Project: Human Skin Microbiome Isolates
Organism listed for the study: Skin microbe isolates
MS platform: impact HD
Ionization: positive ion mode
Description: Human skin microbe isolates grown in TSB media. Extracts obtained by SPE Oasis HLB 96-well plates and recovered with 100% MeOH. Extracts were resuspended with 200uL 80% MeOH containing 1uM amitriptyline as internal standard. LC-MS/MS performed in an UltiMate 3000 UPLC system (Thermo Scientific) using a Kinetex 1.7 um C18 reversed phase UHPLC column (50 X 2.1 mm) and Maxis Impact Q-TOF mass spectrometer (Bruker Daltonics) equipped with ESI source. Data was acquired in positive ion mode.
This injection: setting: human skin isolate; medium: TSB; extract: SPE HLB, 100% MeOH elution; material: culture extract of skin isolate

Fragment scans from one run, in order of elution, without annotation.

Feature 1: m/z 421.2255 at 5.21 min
130.9735/100.0;148.9854/74.1;421.2275/62.4;321.1345/40.5;166.9977/34.0;146.9559/32.5;393.9616/24.3;419.1753/24.1;221.0364/20.5;86.0601/16.8;112.9598/15.7;197.1086/14.1;211.1267/14.1;419.2776/12.3;419.2267/11.7;248.9007/11.5;116.9558/11.1;183.1245/11.1;120.0495/10.4;129.0678/10.4;183.0526/9.8;351.9422/9.8

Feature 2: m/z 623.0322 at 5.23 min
540.0038/100.0;623.0322/87.0;477.9854/39.0;558.0152/33.1;393.9627/23.5;475.9896/21.9;455.9828/20.5;413.9700/16.8;415.9670/15.6;331.9429/13.4;351.9506/9.3;541.0061/9.2;289.9304/7.8;457.9776/6.8;269.9208/6.7;125.9619/5.4;373.9564/4.9;290.9152/4.8;329.9466/4.6;478.9807/4.2;353.9480/4.2;395.9589/4.2

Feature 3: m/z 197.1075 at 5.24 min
154.0473/100.0;98.0264/56.5;124.0819/44.7;197.1072/36.4;70.0267/34.0;169.1097/27.6;153.0388/17.6;72.0438/16.6;111.9964/10.5;141.1103/10.3;100.0426/9.4;99.0284/5.6;99.0577/4.7;170.1110/4.7;151.0965/4.5;155.0499/4.5;181.0538/4.1;71.0315/3.9;126.0488/3.8;109.0568/3.7;137.0424/3.7

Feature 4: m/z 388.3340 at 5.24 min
283.2489/100.0;132.0733/90.9;284.2518/22.4;388.3304/15.7;114.0602/11.2;88.0401/11.2;130.9705/7.9;150.0852/6.4;133.0759/6.0;148.9853/4.6;70.0276/3.3

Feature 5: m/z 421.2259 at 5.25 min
130.9734/100.0;148.9851/80.4;321.1296/31.2;112.9594/29.4;166.9998/26.8;421.2258/20.4;98.9424/20.3;362.2570/18.3;146.9543/13.0;413.9659/12.5;211.1213/11.2;116.9544/10.3;321.1057/9.0;169.0049/8.6;331.9393/8.5;149.9874/8.4

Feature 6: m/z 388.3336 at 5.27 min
283.2491/100.0;132.0731/63.3;284.2542/34.9;114.0599/13.3;225.0234/11.7;388.3319/11.2;71.0303/9.6;281.0386/8.7;150.0875/7.3;133.0768/6.8;299.0471/6.8;166.9999/6.1;70.0264/6.1;95.0507/5.8;207.0123/5.7;130.9756/5.4

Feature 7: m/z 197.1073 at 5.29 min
154.0480/100.0;124.0820/93.0;98.0265/57.9;197.1068/53.1;70.0261/38.8;100.0418/23.5;169.1084/23.1;141.1113/22.4;72.0429/20.9;153.0417/19.9;180.0783/10.4;155.0499/10.2;111.9944/10.0;126.0489/8.7;130.9745/7.8;125.0421/7.0;181.0547/6.5;110.0313/5.2;152.0790/5.2

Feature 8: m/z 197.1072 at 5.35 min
154.0467/100.0;70.0269/79.5;98.0264/64.2;124.0832/63.8;197.1067/46.2;169.1086/27.4;72.0424/16.2;111.9973/13.1;153.0390/13.1;100.0430/13.1;141.1113/10.7;195.0936/8.7;180.0793/6.7;126.0135/6.0;155.0534/6.0;91.0203/5.5

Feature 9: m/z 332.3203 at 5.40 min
240.2515/100.0;91.0191/98.9;332.3198/64.3;241.2548/17.0;128.0757/5.7;92.0219/5.4

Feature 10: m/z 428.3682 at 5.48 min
309.2661/100.0;310.2706/29.3;428.3702/8.3;324.3169/7.4;215.1192/4.8;83.0487/3.3;96.0575/2.7;69.0313/2.7;223.0287/2.6;326.3216/2.6;135.0875/2.6;109.0695/2.4;121.0731/2.3;311.2820/2.2;84.0462/2.1;97.0662/2.0

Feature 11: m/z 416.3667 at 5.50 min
297.2657/100.0;298.2692/24.9;283.2501/15.1;416.3645/6.7;284.2508/4.4;299.2730/2.9

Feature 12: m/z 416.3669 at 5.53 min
297.2659/100.0;283.2487/72.8;298.2688/27.7;284.2530/15.3;416.3663/9.7;285.2520/3.8;95.0529/2.8;299.2732/2.6;119.0545/2.5

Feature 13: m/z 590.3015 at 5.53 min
311.2827/100.0;312.2867/24.9;510.3468/4.2;244.0681/3.8;547.2840/3.7;430.3799/2.1

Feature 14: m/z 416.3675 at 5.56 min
297.2654/100.0;283.2487/66.2;298.2695/29.3;284.2531/22.3;416.3650/9.6;119.0567/4.3;285.2550/2.6;299.2727/2.3

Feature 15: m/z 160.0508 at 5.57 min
130.0352/100.0;160.0508/28.6;143.0461/25.3;132.0538/17.4;115.0244/14.9;117.0259/9.9;142.0364/9.5;131.0399/8.0;158.0350/6.7;111.9956/5.5

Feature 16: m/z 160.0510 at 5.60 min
130.0362/100.0;160.0497/39.6;143.0462/36.4;115.0230/27.6;132.0513/24.7;117.0262/20.2;131.0449/10.5;118.0322/5.8;142.0386/5.6;92.9862/5.5

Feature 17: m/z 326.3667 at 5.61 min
326.3667/100.0;186.1992/27.6;187.2017/3.9;184.1836/3.0

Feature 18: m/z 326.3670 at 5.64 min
326.3667/100.0;186.1989/31.2;187.2024/4.5;184.1845/3.9

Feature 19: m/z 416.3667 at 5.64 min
311.2823/100.0;132.0733/75.2;312.2852/32.2;416.3681/18.1;114.0606/12.6;150.0873/8.2;283.2516/5.8;133.0760/4.0;88.0402/3.9;297.2658/3.7;313.2901/3.4;284.2547/2.4

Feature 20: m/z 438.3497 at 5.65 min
438.3477/100.0;132.0733/80.9;114.0593/6.7;183.1278/5.6;283.2522/4.6;133.0753/4.2;398.2385/3.9;395.1561/3.6;326.1923/3.4;340.3085/3.3;211.1225/3.0;86.0606/3.0;229.1376/2.9

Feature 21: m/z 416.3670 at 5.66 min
311.2828/100.0;132.0734/84.1;312.2851/26.5;416.3671/17.4;114.0602/11.1;133.0762/8.4;150.0867/6.8;88.0400/3.7;119.0549/3.5;313.2901/2.8;70.0266/2.7;283.2493/2.7;297.2655/2.6;85.0656/2.4

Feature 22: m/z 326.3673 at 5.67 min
326.3665/100.0;186.1992/27.7;187.2035/5.2;184.1832/1.6;311.2800/0.9;76.9681/0.8

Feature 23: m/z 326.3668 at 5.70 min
326.3668/100.0;186.1992/25.5;184.1832/2.8;187.2043/2.4;229.1369/0.8

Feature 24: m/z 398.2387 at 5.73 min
398.2374/100.0;340.3432/6.2;283.2533/5.9

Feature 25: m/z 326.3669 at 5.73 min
326.3669/100.0;186.2001/36.9;147.0496/6.5;187.2027/5.3

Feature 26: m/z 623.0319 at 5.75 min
540.0037/100.0;623.0319/80.1;477.9846/36.9;558.0160/30.4;475.9887/21.7;393.9633/21.6;455.9821/17.8;413.9698/13.8;415.9652/12.8;331.9423/11.3;541.0046/9.6;351.9497/8.7;289.9313/7.1;457.9786/6.6;353.9463/5.6;269.9223/5.1;395.9585/4.8;291.9256/3.9;352.9347/3.8

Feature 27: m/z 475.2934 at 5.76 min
307.0965/100.0;251.0292/91.0;363.1627/63.1;364.1647/13.1;229.1345/11.8;252.0316/11.5;473.3080/9.6;308.1030/9.3;419.2339/7.9;311.2797/7.8;253.0371/5.7;231.1359/5.5;195.0606/5.3

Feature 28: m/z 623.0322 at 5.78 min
540.0037/100.0;623.0315/87.0;477.9854/38.0;558.0142/28.7;393.9629/22.6;475.9883/21.7;455.9826/19.3;413.9699/14.5;415.9646/12.9;331.9432/10.8;351.9516/9.7;541.0062/8.9;289.9295/6.9;457.9773/5.9;287.9351/4.9;353.9462/4.9;329.9466/4.5;395.9609/4.3;373.9554/4.1;391.9663/4.0;269.9211/4.0;290.9153/3.9

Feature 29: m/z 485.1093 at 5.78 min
485.1076/100.0;155.0607/6.2

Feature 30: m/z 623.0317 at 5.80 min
540.0037/100.0;623.0320/82.2;477.9845/40.8;558.0145/30.7;393.9632/22.7;475.9891/21.8;455.9814/19.7;413.9698/15.1;415.9663/14.7;331.9418/12.6;351.9500/10.5;289.9293/8.5;541.0049/8.4;457.9784/6.9;269.9217/5.4;125.9624/5.0;353.9441/4.9;290.9140/4.6;373.9552/4.3;395.9587/4.2;333.9375/4.0;287.9344/3.7
